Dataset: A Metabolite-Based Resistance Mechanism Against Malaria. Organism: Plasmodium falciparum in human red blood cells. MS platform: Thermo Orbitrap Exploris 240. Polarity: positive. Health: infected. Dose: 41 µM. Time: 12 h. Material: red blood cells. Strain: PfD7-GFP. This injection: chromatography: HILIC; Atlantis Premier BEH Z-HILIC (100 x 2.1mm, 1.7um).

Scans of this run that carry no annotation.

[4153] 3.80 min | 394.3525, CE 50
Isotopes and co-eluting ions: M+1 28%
98.0875 100, 62.6262 96, 66.5062 88, 59.3712 86

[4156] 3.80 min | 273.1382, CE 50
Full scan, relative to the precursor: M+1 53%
180.0805 100, 167.0728 47, 72.3222 32, 179.7514 28

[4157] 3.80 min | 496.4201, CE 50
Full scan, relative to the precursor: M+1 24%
225.8414 100, 323.7628 88, 89.0599 86, 315.7719 76, 380.4645 75

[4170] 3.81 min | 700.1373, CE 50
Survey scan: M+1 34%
396.2443 100, 152.8342 100, 181.2150 92, 483.5781 92, 201.0122 91

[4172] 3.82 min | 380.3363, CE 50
140.2495 100, 85.5493 98, 90.7710 97, 353.3255 92, 336.0704 92, 198.6483 82, 52.9227 76

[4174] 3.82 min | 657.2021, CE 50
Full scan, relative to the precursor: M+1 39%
131.7197 100, 93.8990 80, 150.0728 78

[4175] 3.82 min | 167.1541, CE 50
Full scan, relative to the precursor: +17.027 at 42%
167.1549 100, 40.7735 55, 72.6454 54, 64.9459 49, 48.5810 49, 44.4225 48, 59.2218 47, 140.6890 47, 57.4438 46, 73.8663 46

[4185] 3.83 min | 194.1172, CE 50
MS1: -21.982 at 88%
135.0441 100, 194.1172 62, 185.8333 32, 107.0495 31, 58.0651 30

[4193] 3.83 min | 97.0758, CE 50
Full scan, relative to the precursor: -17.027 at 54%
97.0759 100, 51.1449 9

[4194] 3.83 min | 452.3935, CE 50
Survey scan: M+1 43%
364.1716 100, 84.6290 96, 51.2847 86

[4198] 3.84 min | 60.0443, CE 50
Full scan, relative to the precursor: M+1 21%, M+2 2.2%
60.0443 100, 43.0178 31, 42.0337 1

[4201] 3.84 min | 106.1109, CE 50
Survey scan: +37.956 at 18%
106.1119 100, 60.0807 20, 47.0376 8, 62.0872 4, 58.0676 4

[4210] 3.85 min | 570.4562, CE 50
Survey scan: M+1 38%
89.0597 100, 555.3450 84, 527.4043 80, 61.6410 79, 268.4285 74, 87.5184 68, 66.4114 60

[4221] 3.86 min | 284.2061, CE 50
155.1763 100, 84.7749 97, 161.8417 96, 160.7699 89

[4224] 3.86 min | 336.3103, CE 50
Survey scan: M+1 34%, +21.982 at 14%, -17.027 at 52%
54.1357 100, 94.3846 96, 282.5080 78

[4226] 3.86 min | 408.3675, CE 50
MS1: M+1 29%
156.5539 100, 89.0596 92, 105.4665 90

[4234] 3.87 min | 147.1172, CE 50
147.1176 100, 60.0807 36, 64.9272 16, 123.9641 15, 45.0334 15, 88.0440 12

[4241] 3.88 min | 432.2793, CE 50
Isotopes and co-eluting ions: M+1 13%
250.4365 100, 60.8637 93, 94.0975 90, 85.2208 88, 85.3646 84, 120.1331 83, 84.2166 80, 83.4326 77

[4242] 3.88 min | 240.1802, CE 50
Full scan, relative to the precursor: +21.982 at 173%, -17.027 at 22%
89.0595 100, 63.7808 86, 116.7530 86, 71.1882 81, 85.7587 78

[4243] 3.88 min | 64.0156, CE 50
41.9713 100, 42.8891 91, 53.3110 87, 56.7988 86, 45.8341 83, 61.0875 81, 48.6676 81, 43.2865 81, 60.9761 80, 50.4957 80,
49.6780 79, 55.6004 78, 48.2832 77, 48.6909 76, 51.9946 75, 40.9082 75, 49.4546 74, 44.3626 73, 41.1752 72, 40.7825 71,
40.8354 71

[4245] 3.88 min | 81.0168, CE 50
81.0168 100, 54.0337 29, 65.9936 22, 43.3738 19, 62.2537 19, 58.4042 17, 41.6484 15

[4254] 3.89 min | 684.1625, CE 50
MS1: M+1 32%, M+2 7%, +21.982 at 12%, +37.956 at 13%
521.1381 100, 594.1711 77, 194.8065 61, 73.0470 60, 306.1136 58, 214.8278 56

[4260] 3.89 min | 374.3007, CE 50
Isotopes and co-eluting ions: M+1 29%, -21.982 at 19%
55.8514 100, 61.9565 80, 162.5194 78, 96.3512 77, 56.1481 75, 85.6493 72, 87.2392 69

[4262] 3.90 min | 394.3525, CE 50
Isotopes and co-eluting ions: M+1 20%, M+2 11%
394.3482 100, 89.0596 76, 134.0966 72, 218.2443 58, 208.8746 54

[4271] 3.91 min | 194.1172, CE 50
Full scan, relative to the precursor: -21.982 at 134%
135.0443 100, 194.1179 52, 107.0497 20, 76.1090 17, 46.8982 16

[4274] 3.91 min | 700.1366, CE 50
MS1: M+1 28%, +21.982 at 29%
232.7365 100, 98.0324 87

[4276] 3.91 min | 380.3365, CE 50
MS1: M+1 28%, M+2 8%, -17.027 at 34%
185.5555 100, 71.4883 96, 91.9807 96, 198.5276 92, 110.8901 91, 124.9667 84

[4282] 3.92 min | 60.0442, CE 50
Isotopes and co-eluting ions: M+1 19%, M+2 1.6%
60.0443 100, 43.0178 36, 42.0338 1

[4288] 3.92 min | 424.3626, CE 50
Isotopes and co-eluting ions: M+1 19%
274.0391 100, 65.1431 94, 66.1977 93, 277.4701 87, 53.1145 78

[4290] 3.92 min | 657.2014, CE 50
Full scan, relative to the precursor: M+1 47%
158.6057 100, 164.7354 93

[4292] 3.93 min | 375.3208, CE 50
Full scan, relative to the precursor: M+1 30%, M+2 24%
303.2966 100, 188.3357 91, 51.2246 89, 136.6150 83, 88.6358 82, 114.2837 75

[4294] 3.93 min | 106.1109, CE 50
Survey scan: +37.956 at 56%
106.1119 100, 53.0913 22, 60.0808 21, 74.4942 18, 54.8789 17

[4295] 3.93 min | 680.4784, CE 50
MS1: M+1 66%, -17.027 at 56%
363.5416 100, 133.6824 99, 98.4345 82, 110.4206 81

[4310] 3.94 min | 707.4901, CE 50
105.5481 100, 336.1396 89, 221.8647 89, 89.6000 88, 239.3412 88, 110.2345 87

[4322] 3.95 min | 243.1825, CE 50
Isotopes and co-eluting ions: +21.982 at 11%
102.0915 100, 166.2000 35, 61.0645 35, 123.1176 35, 170.1407 32, 221.9761 32, 155.9652 31, 150.0993 29

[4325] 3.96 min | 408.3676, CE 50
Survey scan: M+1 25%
88.5352 100, 99.0373 97, 103.9762 97, 134.2820 94, 109.2314 91, 230.0952 90

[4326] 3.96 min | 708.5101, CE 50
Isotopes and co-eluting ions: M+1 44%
495.2654 100, 551.3251 73, 327.0781 60, 383.1451 38, 439.1985 38, 265.0353 29, 103.0349 26, 168.9428 26, 423.8315 25

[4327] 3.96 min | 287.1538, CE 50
177.0672 100, 180.0802 85, 97.0047 39, 181.0888 24, 201.0085 17

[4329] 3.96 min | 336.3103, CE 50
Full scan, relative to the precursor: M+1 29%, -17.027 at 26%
86.9272 100, 65.1383 95, 82.3532 94, 70.1189 90, 71.3300 90, 134.6377 89, 85.2172 87, 119.1017 85, 54.4042 82

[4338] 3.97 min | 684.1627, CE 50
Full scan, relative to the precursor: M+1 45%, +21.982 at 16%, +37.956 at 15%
521.1414 100, 594.1764 51, 138.8749 44, 255.0446 42, 279.1422 40, 195.8801 39, 302.3420 38

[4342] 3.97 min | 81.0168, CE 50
81.0170 100, 65.9935 21, 64.0140 19, 53.1090 17, 46.4598 17, 66.6426 16, 63.3871 15

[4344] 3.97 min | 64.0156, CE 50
60.3153 100, 49.5353 91

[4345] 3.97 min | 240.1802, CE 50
156.3990 100, 97.3127 92, 136.2821 92, 52.6616 90, 51.3272 86, 218.2977 85, 228.5697 84, 51.2662 80

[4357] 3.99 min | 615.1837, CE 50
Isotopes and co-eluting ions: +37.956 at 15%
615.1788 100, 497.1542 82, 556.1726 64, 496.1519 52, 296.7786 19

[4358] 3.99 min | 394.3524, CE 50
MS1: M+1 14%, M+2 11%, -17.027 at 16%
112.8985 100, 101.0321 90, 322.2553 87, 204.9194 86

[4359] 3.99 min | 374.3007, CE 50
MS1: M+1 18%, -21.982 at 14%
114.9088 100, 51.8694 100, 205.5311 92, 151.1889 90, 98.5166 89, 167.8681 83

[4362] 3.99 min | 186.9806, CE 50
119.9754 100, 54.4625 96, 108.6992 91, 112.7567 90, 50.6328 88, 118.9679 82, 52.3569 81, 119.7437 78

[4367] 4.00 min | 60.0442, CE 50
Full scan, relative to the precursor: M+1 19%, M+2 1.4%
60.0443 100, 43.0178 35, 42.0337 1

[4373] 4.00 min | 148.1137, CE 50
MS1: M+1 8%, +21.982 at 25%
148.1139 100, 60.0808 20, 94.2915 11, 45.0335 11, 41.6203 10, 103.2696 9

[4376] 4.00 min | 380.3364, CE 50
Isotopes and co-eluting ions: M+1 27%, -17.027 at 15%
89.0599 100, 51.3888 85, 105.4377 82, 60.3149 80, 94.7336 78

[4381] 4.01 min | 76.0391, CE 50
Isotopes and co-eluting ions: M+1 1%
76.0393 100, 76.0757 40

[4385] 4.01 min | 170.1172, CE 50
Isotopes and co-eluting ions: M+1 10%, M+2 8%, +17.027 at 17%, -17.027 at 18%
55.0542 100, 107.0859 71, 170.1157 57, 114.8638 44

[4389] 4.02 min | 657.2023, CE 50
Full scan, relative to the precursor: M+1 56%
118.4476 100, 186.6841 87, 493.5374 86, 96.4889 84, 477.2760 80, 308.1357 73

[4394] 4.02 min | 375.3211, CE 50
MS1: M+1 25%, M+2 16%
89.0681 100, 132.3787 99, 52.4923 96, 207.3428 91, 64.1616 90, 58.2497 90, 242.5432 88, 120.2060 87

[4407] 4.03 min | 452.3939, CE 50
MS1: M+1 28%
91.0057 100, 286.0969 96, 96.0442 94, 89.0599 92

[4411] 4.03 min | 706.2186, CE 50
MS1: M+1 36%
557.1654 100, 616.1742 90, 121.1468 87, 468.7155 72

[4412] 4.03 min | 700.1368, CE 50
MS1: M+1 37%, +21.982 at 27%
205.0158 100, 342.3236 97, 591.9630 97, 215.1169 89

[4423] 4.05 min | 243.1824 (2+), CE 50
102.0915 100, 223.0869 41, 218.3597 41, 82.0825 40, 64.5079 40, 113.4359 39, 88.6969 33

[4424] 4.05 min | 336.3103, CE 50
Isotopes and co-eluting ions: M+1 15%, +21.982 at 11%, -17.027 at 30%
180.2512 100, 155.5972 97, 119.8955 93, 67.1238 90, 254.1424 83

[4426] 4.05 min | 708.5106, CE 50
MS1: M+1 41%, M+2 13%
495.2669 100, 383.1396 96, 551.3253 89, 327.0784 81, 439.2029 60, 607.3888 47

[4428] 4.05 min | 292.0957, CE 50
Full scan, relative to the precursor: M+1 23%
67.5325 100, 221.1089 71, 224.1056 71, 73.2664 67

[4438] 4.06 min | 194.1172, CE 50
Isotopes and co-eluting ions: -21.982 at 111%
135.0439 100, 194.1180 56, 107.0490 38, 58.0652 34

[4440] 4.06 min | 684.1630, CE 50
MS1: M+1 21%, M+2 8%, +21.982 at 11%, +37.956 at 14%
73.0470 100, 177.5587 65, 344.4496 62
